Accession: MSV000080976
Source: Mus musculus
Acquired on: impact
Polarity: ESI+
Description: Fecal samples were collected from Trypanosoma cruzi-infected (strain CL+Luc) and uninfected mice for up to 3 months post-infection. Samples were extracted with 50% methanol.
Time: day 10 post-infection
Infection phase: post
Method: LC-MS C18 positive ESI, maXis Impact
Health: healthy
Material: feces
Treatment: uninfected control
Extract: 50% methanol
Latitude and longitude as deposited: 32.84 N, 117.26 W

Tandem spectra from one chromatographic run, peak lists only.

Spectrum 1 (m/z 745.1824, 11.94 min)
745.182	100
467.312	8
438.292	7
496.332	6
737.503	6
409.270	6
525.353	6
447.295	5
679.461	5
554.375	5
505.336	4
621.420	4
380.250	4
389.254	4

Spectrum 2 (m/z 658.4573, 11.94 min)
656.190	100
656.442	78
655.943	65
656.693	59
554.372	19
656.945	18
525.351	17
555.369	17
409.273	16
453.287	16
439.281	15
446.289	15
467.307	15
402.265	15

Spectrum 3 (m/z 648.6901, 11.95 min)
648.688	100
645.435	50
645.185	49
645.688	42
645.941	12
646.433	8
646.190	8
554.376	7
525.352	6
644.932	6
438.292	5
447.292	5
583.392	5
547.368	5

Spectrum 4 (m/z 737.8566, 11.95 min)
447.295	100
438.291	90
467.310	83
679.461	79
496.333	78
563.378	77
525.355	72
621.418	71
505.337	70
389.255	67
409.270	64
117.097	63
175.138	61
380.250	52

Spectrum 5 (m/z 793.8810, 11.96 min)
793.879	100
745.185	15
744.846	15
745.513	10
774.531	7
482.317	6
511.340	6
424.277	5
774.201	5
453.297	5
117.097	5
745.855	5
737.508	4
438.290	4

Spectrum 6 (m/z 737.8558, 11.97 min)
438.292	100
467.313	95
409.270	91
447.297	88
117.098	86
505.338	83
496.333	81
621.421	79
563.378	70
389.254	68
525.356	66
679.460	62
175.139	58
380.250	58

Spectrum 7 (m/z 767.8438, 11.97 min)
744.849	100
745.183	99
745.517	71
745.851	40
764.530	28
764.862	28
764.195	23
746.189	17
765.197	13
765.517	5
746.520	5
765.863	4
554.378	3
226.956	3

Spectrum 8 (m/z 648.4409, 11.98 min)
648.442	100
645.440	45
645.184	45
645.689	27
644.934	27
646.431	8
645.944	8
431.286	7
646.183	6
409.270	6
389.254	5
447.294	5
525.358	5
467.307	4

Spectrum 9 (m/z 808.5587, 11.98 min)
808.557	100
759.860	5
446.289	4
475.310	4
744.848	4
745.176	4
760.191	4
99.088	4
117.098	4
417.268	4
533.350	4
759.525	4
591.392	4
496.332	3

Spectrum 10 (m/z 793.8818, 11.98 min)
793.881	100
745.184	17
744.848	13
745.517	12
511.338	5
482.320	5
409.269	5
467.314	5
453.296	5
117.098	5
395.253	4
525.355	4
540.360	4
679.468	4

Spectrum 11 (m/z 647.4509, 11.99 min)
645.186	100
645.436	72
644.935	67
645.686	44
645.936	18
467.308	14
438.293	12
417.268	10
525.347	9
519.337	8
431.280	8
489.321	8
496.333	7
511.338	7

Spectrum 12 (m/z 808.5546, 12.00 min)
808.556	100
446.287	6
759.854	6
533.353	5
409.272	4
467.317	4
759.527	4
745.184	4
475.314	4
438.291	3
744.849	3
417.268	3
591.392	3
496.335	3

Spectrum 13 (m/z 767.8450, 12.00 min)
745.183	100
744.848	94
745.518	82
764.530	55
764.863	42
745.850	37
764.194	31
765.198	19
746.186	17
765.530	13
746.519	6
226.957	3
765.867	3
175.138	3

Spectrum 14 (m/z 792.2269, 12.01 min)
745.181	100
744.849	83
745.516	60
788.877	50
482.317	49
117.098	44
789.207	41
438.294	38
453.294	35
424.277	35
789.540	33
467.311	30
540.356	29
409.273	29

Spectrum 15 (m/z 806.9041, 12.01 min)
117.098	100
446.288	91
157.128	82
475.309	76
759.860	73
175.138	70
99.088	67
447.296	65
496.337	65
467.313	62
380.251	59
505.336	57
563.368	53
753.500	48

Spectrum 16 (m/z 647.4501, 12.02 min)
645.187	100
645.436	94
644.932	58
645.688	46
467.312	26
117.098	19
496.835	19
438.288	19
645.930	18
490.318	17
554.880	16
518.340	16
431.290	15
554.372	15

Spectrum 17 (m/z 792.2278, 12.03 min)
745.180	100
744.847	72
745.519	70
467.311	53
117.098	48
745.851	46
233.180	42
175.137	42
424.276	41
789.209	40
438.291	37
737.505	35
789.545	35
788.876	35

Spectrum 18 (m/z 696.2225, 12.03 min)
692.966	100
692.717	81
696.224	70
693.217	64
693.467	24
692.466	23
681.958	17
681.713	15
681.463	15
682.213	13
693.723	10
554.374	10
409.272	10
496.330	9

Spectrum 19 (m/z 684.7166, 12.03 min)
681.707	100
681.962	71
681.458	59
682.212	44
684.719	29
682.462	22
670.703	12
682.711	10
670.451	8
670.951	5
409.269	4
467.310	4
682.960	3
671.201	3

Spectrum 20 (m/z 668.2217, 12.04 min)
666.459	100
226.956	73
496.332	71
666.212	71
665.961	63
583.397	62
648.691	57
666.706	56
438.293	55
431.285	53
117.097	52
460.305	50
496.836	48
525.350	48

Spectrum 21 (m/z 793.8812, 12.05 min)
793.881	100
745.183	12
744.847	8
745.513	7
482.316	6
453.295	6
424.275	5
438.290	5
467.311	5
117.097	5
496.332	5
511.340	5
737.509	4
525.356	4

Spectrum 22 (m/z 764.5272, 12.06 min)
764.530	100
744.847	84
745.182	84
745.519	61
760.858	29
745.850	27
761.196	13
467.310	12
438.293	11
409.268	10
496.332	10
760.524	9
746.187	9
525.354	9

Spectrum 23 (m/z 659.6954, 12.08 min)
659.696	100
467.312	5
496.334	5
525.353	4
389.251	4
554.371	4
583.392	3
447.292	3
541.351	3
512.330	3
371.244	3
505.338	3
525.852	3
518.350	3

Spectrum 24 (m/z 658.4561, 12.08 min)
438.289	100
467.312	86
496.332	86
525.352	79
117.097	74
656.443	70
497.326	62
447.296	61
519.338	60
482.321	57
431.282	56
570.373	55
409.272	54
389.255	52

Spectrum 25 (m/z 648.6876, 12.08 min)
648.689	100
525.356	6
438.291	6
467.315	5
431.281	5
447.293	4
496.335	4
117.099	4
461.291	4
646.434	4
432.273	3
547.371	3
577.375	3
409.270	3

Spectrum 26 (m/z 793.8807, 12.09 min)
793.881	100
744.848	9
745.183	8
745.517	6
453.296	5
117.097	5
467.316	5
438.290	5
511.339	5
482.317	4
424.277	4
496.333	4
175.138	4
540.360	4

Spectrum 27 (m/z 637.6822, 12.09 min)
637.683	100
634.429	17
634.681	12
634.177	12
467.309	9
226.956	9
525.353	8
438.295	7
409.273	7
634.927	6
117.099	6
158.970	6
496.341	5
439.286	5

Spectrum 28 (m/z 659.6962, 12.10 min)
659.696	100
525.356	6
467.312	6
438.293	5
496.330	5
175.139	5
117.097	5
583.396	4
554.374	4
431.283	4
541.355	4
409.273	4
563.381	3
518.349	3

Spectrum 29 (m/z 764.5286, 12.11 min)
764.529	100
745.183	43
744.847	37
745.517	25
496.332	12
438.292	12
760.863	11
745.849	11
467.312	10
525.354	9
409.273	9
447.296	8
117.098	8
737.506	8

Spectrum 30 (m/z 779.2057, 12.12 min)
779.206	100
496.334	6
117.098	6
460.307	6
438.293	6
467.312	6
525.354	6
431.282	6
547.367	5
489.327	5
518.344	5
447.297	5
409.272	5
759.523	5

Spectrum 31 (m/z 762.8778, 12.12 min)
759.858	100
759.523	79
760.192	67
760.527	38
745.185	25
744.849	25
760.863	15
745.515	14
438.293	10
467.313	9
525.355	9
447.295	9
496.331	8
737.506	8

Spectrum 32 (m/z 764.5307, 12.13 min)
764.529	100
745.183	28
744.848	23
745.517	18
467.312	11
496.334	11
438.291	10
409.271	9
447.296	8
745.851	8
525.357	8
117.098	8
679.464	7
737.505	7

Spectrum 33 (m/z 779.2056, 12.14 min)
779.206	100
438.292	6
489.325	6
467.312	5
518.348	5
431.282	5
496.332	5
433.280	5
402.262	5
525.354	4
679.459	4
576.389	4
409.271	4
117.098	4

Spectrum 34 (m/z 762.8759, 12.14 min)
759.858	100
759.524	75
760.191	64
760.528	35
744.847	24
745.184	22
760.861	16
745.518	15
438.292	14
467.313	13
496.333	13
525.354	12
117.098	11
737.503	10

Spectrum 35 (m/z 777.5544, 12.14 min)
489.324	100
175.138	96
496.334	94
117.098	93
774.534	93
518.344	87
438.291	86
431.285	86
447.296	86
467.315	82
774.870	79
774.197	78
460.305	78
409.270	76

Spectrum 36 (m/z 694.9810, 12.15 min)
692.716	100
692.967	91
692.463	72
693.217	58
693.462	41
467.313	29
525.354	29
117.098	26
681.457	25
694.979	22
496.334	21
447.293	21
526.345	19
467.813	19

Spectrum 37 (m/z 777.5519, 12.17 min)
117.098	100
774.534	79
489.326	76
175.138	70
460.304	68
467.313	64
431.283	64
438.290	62
737.505	59
518.348	59
679.457	58
774.195	56
563.379	54
409.270	53

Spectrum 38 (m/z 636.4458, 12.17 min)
634.181	100
634.433	94
633.922	71
634.677	55
438.289	54
554.377	52
447.292	47
526.360	42
496.335	41
497.328	41
226.955	40
563.375	39
525.355	39
623.399	36

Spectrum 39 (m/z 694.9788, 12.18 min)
692.718	100
692.462	79
692.967	78
693.218	46
117.097	39
693.464	32
504.327	30
681.461	29
691.980	28
694.983	26
467.313	25
438.292	23
175.140	23
447.289	22

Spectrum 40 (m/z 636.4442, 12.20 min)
226.955	100
634.431	44
158.969	42
633.931	36
467.309	35
409.274	34
554.369	33
467.816	28
583.396	24
447.290	24
526.345	23
438.289	22
390.859	22
505.343	22

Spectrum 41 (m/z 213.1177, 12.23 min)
213.119	100
173.100	11
146.089	6
172.095	5

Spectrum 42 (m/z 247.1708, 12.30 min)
124.093	100
148.093	25
165.120	11
107.066	10
125.097	4
83.067	4
